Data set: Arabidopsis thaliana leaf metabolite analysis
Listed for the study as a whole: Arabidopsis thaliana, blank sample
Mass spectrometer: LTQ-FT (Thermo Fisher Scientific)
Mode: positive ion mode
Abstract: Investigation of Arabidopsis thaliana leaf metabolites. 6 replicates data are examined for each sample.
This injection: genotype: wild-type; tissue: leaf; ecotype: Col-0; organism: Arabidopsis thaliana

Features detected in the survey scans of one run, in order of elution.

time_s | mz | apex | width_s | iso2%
1241 | 309.999 | 5.2e4 | 8 | -
1242 | 811.418 | 4.5e4 | 90 | -
1246 | 235.181 | 1.4e5 | 6 | -
1256 | 235.180 | 1.5e5 | 25 | -
1263 | 235.181 | 1.2e5 | 4 | -
1275 | 309.998 | 6.6e4 | 16 | -
1285 | 309.999 | 4.7e4 | 5 | -
1288 | 235.181 | 1.6e5 | 25 | -
1291 | 235.181 | 1.4e5 | 4 | -
1293 | 235.181 | 1.4e5 | 4 | -
1293 | 810.916 | 1.0e5 | 558 | -
1296 | 309.998 | 5.9e4 | 4 | -
1297 | 235.181 | 1.6e5 | 7 | -
1298 | 308.001 | 6.0e4 | 5 | -
1302 | 309.998 | 6.5e4 | 6 | -
1308 | 252.108 | 6.1e4 | 4 | -
1308 | 1119.726 | 5.3e4 | 126 | -
1308 | 1057.472 | 4.6e4 | 14 | -
1309 | 235.181 | 1.4e5 | 22 | -
1310 | 1025.177 | 1.4e5 | 10 | -
1310 | 1102.393 | 8.2e4 | 11 | -
1310 | 309.998 | 7.6e4 | 29 | -
1311 | 907.273 | 3.0e5 | 8 | 20
1311 | 987.230 | 1.4e5 | 8 | 22
1311 | 415.165 | 1.2e5 | 9 | -
1311 | 1009.213 | 7.3e4 | 9 | -
1311 | 929.255 | 6.0e4 | 9 | -
1311 | 1004.256 | 5.6e4 | 9 | -
1312 | 414.161 | 7.2e5 | 9 | 9
1312 | 511.145 | 1.8e5 | 11 | -
1312 | 252.109 | 1.0e5 | 8 | -
1312 | 494.118 | 6.6e4 | 10 | -
1312 | 1041.150 | 5.5e4 | 10 | 18
1313 | 516.100 | 1.1e5 | 13 | -
1313 | 532.065 | 6.5e4 | 15 | -
1313 | 436.143 | 4.3e4 | 9 | -
1315 | 1102.699 | 1.1e5 | 265 | -
1325 | 235.180 | 1.4e5 | 15 | -
1332 | 811.418 | 4.9e4 | 78 | -
1335 | 309.999 | 5.2e4 | 7 | -
